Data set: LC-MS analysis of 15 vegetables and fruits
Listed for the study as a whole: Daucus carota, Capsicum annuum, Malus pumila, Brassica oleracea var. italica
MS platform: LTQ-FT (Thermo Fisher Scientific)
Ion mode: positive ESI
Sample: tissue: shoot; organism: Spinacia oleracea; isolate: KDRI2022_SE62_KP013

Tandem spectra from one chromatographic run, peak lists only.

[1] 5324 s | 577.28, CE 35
Ion m/z,INTENSITY
173.11,25
243.15,203
261.08,117
299.18,52
317.18,243
335.20,999
351.22,29
415.21,156
423.22,38
559.23,855

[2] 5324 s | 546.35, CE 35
Ion m/z,INTENSITY
183.98,147
319.29,33
337.30,30
380.21,29
387.41,25
405.30,999
448.45,26
485.33,77
503.28,48
528.36,694

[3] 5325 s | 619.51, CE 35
Ion m/z,INTENSITY
205.08,50
215.04,345
216.19,142
217.00,65
233.27,541
234.25,241
288.42,44
289.57,179
290.33,72
340.26,99
352.34,75
353.14,49
365.32,58
367.15,368
368.38,999
369.74,122
380.45,74
463.72,43
478.84,48
479.45,49
509.21,54
512.46,100
544.78,90
545.50,124
546.51,615
549.67,52
561.37,213
563.57,99
564.36,90
574.53,69
578.70,84
584.96,47
588.08,43
592.65,87
601.87,307
602.65,732

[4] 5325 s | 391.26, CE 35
Ion m/z,INTENSITY
145.11,63
147.01,60
149.02,85
158.99,60
173.10,61
182.97,63
197.16,71
209.10,73
211.16,81
213.14,63
221.08,65
225.24,68
233.22,132
235.18,104
237.23,59
251.20,110
261.10,90
263.14,97
265.26,85
271.18,82
279.27,86
281.11,62
282.14,85
293.25,72
295.22,60
297.22,67
299.18,66
303.22,62
307.18,79
317.30,115
335.18,216
341.97,72
345.27,58
355.20,94
363.31,128
373.21,999

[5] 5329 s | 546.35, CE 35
Ion m/z,INTENSITY
183.94,145
319.30,33
337.22,24
380.14,21
387.36,25
405.34,999
485.22,107
503.13,70
528.35,753

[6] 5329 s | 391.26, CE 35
Ion m/z,INTENSITY
148.94,87
171.04,77
196.97,95
209.22,129
211.11,91
221.11,84
223.07,133
233.06,113
235.14,109
237.09,122
239.14,87
241.10,86
247.21,71
251.03,130
253.22,78
261.22,68
263.25,106
273.10,78
275.02,107
279.10,110
281.33,88
282.18,106
289.20,79
291.13,187
293.28,103
295.21,82
299.21,96
307.06,90
311.18,66
317.38,121
331.16,66
335.16,293
345.32,115
355.28,135
363.32,114
373.29,999

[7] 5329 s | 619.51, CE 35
Ion m/z,INTENSITY
215.25,232
216.24,181
233.14,295
252.84,49
288.94,52
290.28,53
346.94,118
351.73,86
367.26,362
368.30,682
370.13,72
385.04,42
437.34,54
450.37,38
467.58,69
479.46,96
486.30,44
489.12,43
533.48,41
541.15,80
545.45,121
546.44,431
558.48,49
561.12,243
562.17,46
564.70,92
584.12,164
588.09,93
589.21,90
591.66,44
593.47,152
595.56,61
602.38,999
603.22,104
604.22,285
611.23,71

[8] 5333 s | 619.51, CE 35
Ion m/z,INTENSITY
205.12,33
215.16,290
233.16,449
261.29,33
289.13,215
293.36,35
297.10,49
311.10,38
313.42,30
349.06,48
354.06,37
364.63,44
367.25,999
369.25,114
377.47,35
397.46,38
409.32,30
439.35,80
461.50,33
478.36,34
497.33,55
499.65,34
533.47,32
545.50,445
557.41,49
559.43,43
562.88,92
563.58,47
572.90,42
583.43,65
584.15,40
587.25,126
589.23,74
601.47,726
603.07,83
610.76,32

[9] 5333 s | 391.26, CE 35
Ion m/z,INTENSITY
145.02,108
148.88,91
169.03,89
171.11,165
185.07,83
197.08,98
199.03,72
209.15,150
211.03,123
221.19,87
223.07,76
233.09,139
235.16,126
237.15,81
239.15,73
249.22,74
251.04,86
263.12,129
265.19,123
269.25,68
273.10,70
275.22,97
277.16,92
279.04,135
282.15,116
291.19,117
295.24,75
299.22,94
303.25,76
307.27,132
311.17,74
317.28,112
335.27,288
355.33,145
363.24,132
373.31,999

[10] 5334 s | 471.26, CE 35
Ion m/z,INTENSITY
159.06,73
161.14,30
162.97,70
173.02,40
187.14,60
201.05,48
205.19,28
215.06,23
233.12,24
243.23,220
261.21,999
337.20,20
391.16,27
407.06,24
416.16,20
425.15,42
430.18,66
453.28,296

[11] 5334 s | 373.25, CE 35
Ion m/z,INTENSITY
118.91,72
133.02,83
159.07,106
168.97,86
171.03,104
173.09,172
196.99,160
199.11,78
209.13,107
211.08,135
223.23,159
235.09,159
237.17,91
249.16,87
251.21,278
253.20,112
263.16,209
264.08,157
265.24,245
273.19,105
275.12,157
277.12,191
279.24,117
281.02,126
285.15,84
289.20,161
299.12,222
303.13,81
315.29,80
317.17,314
326.41,100
329.16,195
331.20,89
345.38,361
355.18,999
357.17,142

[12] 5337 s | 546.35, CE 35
Ion m/z,INTENSITY
184.02,179
319.15,26
351.26,20
362.25,30
380.27,38
387.44,24
405.33,935
485.26,89
503.47,29
528.31,999
